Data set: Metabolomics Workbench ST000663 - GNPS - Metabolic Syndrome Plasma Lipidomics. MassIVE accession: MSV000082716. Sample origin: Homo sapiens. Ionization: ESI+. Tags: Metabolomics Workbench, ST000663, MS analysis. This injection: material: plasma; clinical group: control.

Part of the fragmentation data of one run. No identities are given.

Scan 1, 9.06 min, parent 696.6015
147.118 7
278.286 14
293.211 10
297.272 8
297.282 6
311.223 9
325.311 18
369.351 100
397.337 8
412.377 18
425.367 7
440.408 14
451.379 6
581.541 65

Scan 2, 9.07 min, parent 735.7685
102.128 38
435.348 16
436.349 33
437.353 39
438.365 38
440.379 21
462.370 22
464.384 16
519.438 14
548.470 23
576.504 25
602.528 44
718.615 20
735.766 100

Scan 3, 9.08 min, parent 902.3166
59.062 11
88.114 25
184.074 8
675.636 12
865.695 10
866.707 13
872.050 7
902.328 100

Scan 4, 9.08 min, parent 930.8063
88.113 5
293.209 11
577.515 4
603.530 33
629.479 3
631.490 100
871.674 4
895.657 2
895.734 12
913.740 12
913.776 3

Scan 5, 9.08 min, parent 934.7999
88.113 13
184.073 32
491.377 14
601.525 14
603.529 20
603.550 16
615.495 58
617.500 20
619.523 95
621.540 28
633.508 60
635.517 18
899.766 48
917.762 100

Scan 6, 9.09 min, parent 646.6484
264.268 6
266.284 4
277.218 1
278.285 35
282.281 1
292.305 2
296.295 6
368.384 1
369.349 4
370.359 4
611.557 1
616.632 3
628.641 10
646.643 100

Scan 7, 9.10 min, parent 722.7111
59.063 11
88.113 2
369.352 8
425.365 4
451.374 3
477.392 3
547.477 3
561.482 3
607.559 3
646.645 4
687.609 3
704.682 4
705.496 3
722.709 100

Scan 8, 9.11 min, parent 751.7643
88.114 38
89.117 1
264.271 2
278.284 3
343.157 1
433.351 1
616.637 1
634.641 1
634.656 1
646.649 24
652.653 5
664.663 10
710.383 12
751.765 100

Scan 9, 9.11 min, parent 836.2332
355.067 5
357.069 16
358.069 5
535.436 12
536.418 6
549.463 5
550.496 4
564.465 8
575.514 6
576.501 4
578.519 5
652.558 5
818.682 5
836.236 100

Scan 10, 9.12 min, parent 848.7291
184.073 15
535.465 9
549.454 16
551.470 12
561.489 28
563.466 11
577.474 8
577.496 7
589.487 14
686.667 8
723.355 7
761.588 57
831.695 11
848.724 100

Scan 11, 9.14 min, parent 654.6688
284.294 6
285.303 11
302.301 2
325.214 5
355.280 4
368.381 3
370.390 8
371.370 3
487.322 3
634.648 13
636.656 88
636.696 7
637.308 4
654.663 100

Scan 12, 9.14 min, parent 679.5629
243.102 9
297.148 3
353.214 4
395.261 2
431.371 3
563.458 7
581.562 14
619.498 26
619.523 39
620.519 15
637.506 7
637.524 10
661.661 31
679.563 100

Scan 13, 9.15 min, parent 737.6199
59.064 5
194.999 4
466.275 8
507.396 6
563.466 12
579.525 11
619.504 100
619.574 10
646.648 8
702.561 6
702.586 6
720.565 8
720.597 6
737.612 95

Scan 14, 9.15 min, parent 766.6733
88.114 100
102.130 9
133.089 8
167.075 7
184.073 27
535.416 9
580.537 24
581.570 42
619.491 33
619.522 27
679.560 44
707.507 11
749.488 22
760.602 11

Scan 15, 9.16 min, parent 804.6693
184.074 9
413.267 50
414.270 51
493.424 7
495.438 14
521.457 8
573.488 24
575.494 9
575.517 6
603.531 6
621.479 22
745.470 10
787.633 7
804.661 100

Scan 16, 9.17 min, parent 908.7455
184.073 22
451.377 14
475.372 14
509.379 12
575.503 93
577.515 13
591.504 12
593.513 100
599.497 25
617.512 68
635.522 56
855.745 43
873.750 30
891.765 38

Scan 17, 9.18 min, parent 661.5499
293.205 10
369.354 1
370.340 1
429.373 2
626.597 10
661.551 100

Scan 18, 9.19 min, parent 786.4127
184.074 21
185.071 1
186.089 1
491.408 5
769.627 1
786.417 100

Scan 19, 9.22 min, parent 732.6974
88.113 15
167.068 1
184.074 19
328.229 1
369.342 4
369.362 1
370.357 7
370.379 1
371.352 7
431.339 4
672.711 2
696.640 2
697.630 1
732.698 100

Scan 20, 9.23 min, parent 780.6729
88.113 22
184.073 11
257.117 10
521.455 23
523.477 7
549.485 49
575.513 8
577.463 12
577.516 63
597.482 10
633.515 12
721.477 23
745.614 20
780.684 100

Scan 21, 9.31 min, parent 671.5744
135.115 3
147.114 3
161.134 3
203.181 3
243.211 4
257.224 2
285.235 7
303.250 8
341.304 3
367.334 5
369.351 80
636.595 18
653.622 2
671.583 100

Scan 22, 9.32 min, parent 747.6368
59.062 4
59.068 2
102.128 6
184.071 11
523.469 2
687.564 3
729.568 4
747.632 100

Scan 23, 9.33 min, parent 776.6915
88.113 73
184.073 12
369.123 7
371.108 15
432.340 24
445.199 22
464.225 12
575.500 18
577.523 14
716.460 100
734.433 21
758.540 21
758.593 47
759.642 16

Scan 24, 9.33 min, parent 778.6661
59.063 3
221.048 6
237.046 7
239.057 4
473.333 14
479.306 4
489.326 7
491.339 14
505.380 6
549.491 6
743.547 3
743.619 68
761.644 16
778.665 100

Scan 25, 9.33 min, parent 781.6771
88.113 18
102.130 30
311.167 9
508.398 9
550.487 20
577.524 13
578.510 29
598.495 22
694.582 16
722.443 16
722.487 21
743.464 14
746.612 28
781.688 100

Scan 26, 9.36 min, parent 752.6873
88.076 1
88.112 34
481.430 1
752.682 100

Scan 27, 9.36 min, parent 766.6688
88.114 22
102.128 5
184.075 6
464.379 1
465.394 5
468.402 3
581.532 3
619.495 4
619.548 2
625.520 2
690.593 2
749.485 2
749.520 2
766.671 100

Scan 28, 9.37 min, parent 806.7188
88.112 22
184.074 46
495.444 100
523.462 20
547.467 11
549.475 14
549.494 23
575.499 64
577.514 61
603.529 31
623.497 12
746.577 11
747.492 23
789.661 45

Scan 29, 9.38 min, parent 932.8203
88.114 7
293.212 2
603.550 2
605.550 7
613.493 1
621.487 6
623.501 6
625.521 2
631.492 12
633.507 8
897.752 3
915.709 3
915.760 4
932.814 100

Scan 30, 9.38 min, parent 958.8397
88.113 10
605.540 1
647.502 1
898.540 1
923.770 1
955.779 1
958.838 100

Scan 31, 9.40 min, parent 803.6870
59.063 8
184.074 3
301.136 7
413.265 100
578.516 3
785.584 16
803.683 78

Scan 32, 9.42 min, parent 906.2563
221.086 3
281.052 3
295.103 2
299.061 1
341.019 5
355.071 13
359.030 1
415.033 2
429.088 18
503.105 2
651.130 1
889.234 1
893.705 3
906.257 100

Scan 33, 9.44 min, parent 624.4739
91.056 3
196.112 62
201.088 2
234.147 2
533.407 15
533.432 10
533.447 7
624.478 100

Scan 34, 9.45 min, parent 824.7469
184.072 8
264.265 13
502.483 7
520.509 5
523.439 7
525.398 7
551.470 16
551.489 13
599.512 8
601.509 17
764.504 6
764.546 8
806.732 57
824.738 100

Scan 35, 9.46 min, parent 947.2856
59.062 9
88.115 8
305.250 10
468.359 12
615.488 21
615.508 36
617.515 14
886.794 9
947.275 100
947.297 9

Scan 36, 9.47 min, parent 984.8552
88.113 12
184.069 1
431.347 2
666.495 2
725.844 1
795.645 1
966.735 3
981.657 2
981.701 1
984.852 100

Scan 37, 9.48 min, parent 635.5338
88.113 11
267.182 19
267.199 94
579.461 28
617.478 100
617.502 21

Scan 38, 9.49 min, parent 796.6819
88.112 2
102.129 7
184.072 7
197.085 9
564.434 2
620.515 100
649.612 2
655.555 3
707.618 25
736.469 3
794.049 2

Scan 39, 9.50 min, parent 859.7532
431.350 55
547.475 60
548.475 94
549.492 26
550.485 45
575.512 19
576.502 23
600.509 15
758.558 9
799.557 8
823.688 8
824.681 12
841.705 100
842.704 66

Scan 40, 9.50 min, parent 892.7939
573.493 3
575.502 86
577.517 31
591.498 3
592.500 8
593.503 11
601.516 45
603.533 76
605.538 3
619.519 4
839.743 4
857.755 70
875.765 15
892.792 100

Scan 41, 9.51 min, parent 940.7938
591.494 7
601.516 6
603.536 7
617.506 5
619.521 6
623.514 4
625.522 6
627.532 3
641.508 9
643.527 3
667.532 4
905.757 16
923.760 12
940.786 100

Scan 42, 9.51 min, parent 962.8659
88.113 13
116.143 1
469.349 1
518.362 5
629.542 3
817.620 3
902.744 1
945.765 1
945.794 12
962.852 100

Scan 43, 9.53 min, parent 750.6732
88.113 19
451.378 3
453.389 1
477.397 4
479.408 2
491.401 1
505.420 2
521.453 2
535.454 1
549.485 12
563.507 2
577.510 1
591.542 1
750.673 100

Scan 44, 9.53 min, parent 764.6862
102.128 7
237.218 1
465.393 19
467.411 3
491.406 3
493.426 38
519.438 12
521.456 19
547.471 22
575.505 10
579.535 8
603.528 1
747.664 2
764.677 100

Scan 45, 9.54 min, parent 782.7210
88.113 25
184.073 100
523.473 18
523.518 6
551.504 31
577.512 6
599.499 11
723.491 9
724.675 15
747.617 7
780.071 5
782.715 81

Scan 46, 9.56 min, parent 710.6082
219.167 3
311.172 7
341.212 3
367.208 2
367.225 3
439.420 3
521.398 15
577.456 47
633.519 100
675.628 3
710.600 11

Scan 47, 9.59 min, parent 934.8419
88.113 10
337.272 1
339.287 2
613.482 3
615.496 2
621.494 1
623.500 26
625.517 14
633.509 2
635.465 1
649.511 1
899.712 1
917.721 9
934.834 100

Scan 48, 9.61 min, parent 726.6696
88.113 7
439.376 11
453.396 25
467.410 22
481.426 21
495.436 1
495.450 5
509.454 14
523.469 5
537.486 13
565.520 3
631.194 2
709.487 1
726.666 100

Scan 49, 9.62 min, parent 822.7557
88.115 17
102.129 38
184.073 31
563.507 100
577.521 26
591.537 41
764.635 28
769.605 68
769.630 44
777.749 19
804.607 15
805.700 15
820.142 15
822.762 54

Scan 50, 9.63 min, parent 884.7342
313.275 2
339.285 2
549.484 2
573.484 32
575.502 50
577.519 5
599.510 3
601.515 3
611.468 2
625.522 7
783.571 2
849.686 2
867.702 16
884.731 100

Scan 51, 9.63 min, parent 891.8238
577.517 12
578.522 20
591.498 56
592.502 100
603.533 21
604.538 41
617.515 14
618.517 31
874.754 33

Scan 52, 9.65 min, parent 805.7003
59.064 9
184.075 2
413.269 4
414.277 5
505.425 2
506.427 2
521.451 3
601.504 2
745.494 2
746.499 2
787.591 2
787.770 5
788.699 5
805.703 100

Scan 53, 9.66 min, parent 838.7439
523.467 24
547.473 26
551.502 21
565.482 28
575.493 9
577.509 8
593.514 11
599.508 6
761.511 14
773.536 13
780.565 6
791.558 9
821.658 7
838.738 100

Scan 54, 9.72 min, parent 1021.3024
59.063 3
59.071 1
173.152 1
943.818 4
986.711 2
1002.830 4
1002.873 5
1021.307 100

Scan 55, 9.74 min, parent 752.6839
88.113 5
453.390 16
465.393 5
467.412 7
479.408 20
481.424 4
493.422 8
507.436 6
535.464 5
551.499 4
563.503 7
577.519 12
591.534 4
752.675 100

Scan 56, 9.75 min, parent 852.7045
184.072 6
507.443 5
537.488 23
551.506 5
561.487 10
565.509 10
575.499 9
579.496 12
817.656 6
819.662 5
821.658 17
834.766 7
835.684 9
852.695 100

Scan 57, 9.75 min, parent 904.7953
585.477 4
591.494 7
591.513 5
591.536 13
603.516 4
605.511 29
617.512 24
619.521 4
623.496 3
631.524 9
822.667 14
887.705 6
887.765 12
904.784 100

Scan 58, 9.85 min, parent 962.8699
88.114 56
432.320 13
457.331 20
458.332 31
573.490 17
625.526 12
627.531 9
636.396 10
649.524 20
651.531 100
858.703 20
876.677 14
902.689 16
945.764 53

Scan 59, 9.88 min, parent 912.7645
88.113 3
339.291 3
575.501 3
577.519 4
599.500 5
601.518 78
603.532 53
613.480 6
615.493 3
625.521 4
877.718 4
895.735 26
912.764 100

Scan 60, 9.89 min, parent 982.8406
88.113 8
291.228 4
369.347 2
429.373 9
487.424 4
823.677 2
824.690 5
897.684 6
897.731 3
900.713 6
924.753 2
965.633 3
965.734 31
982.836 100
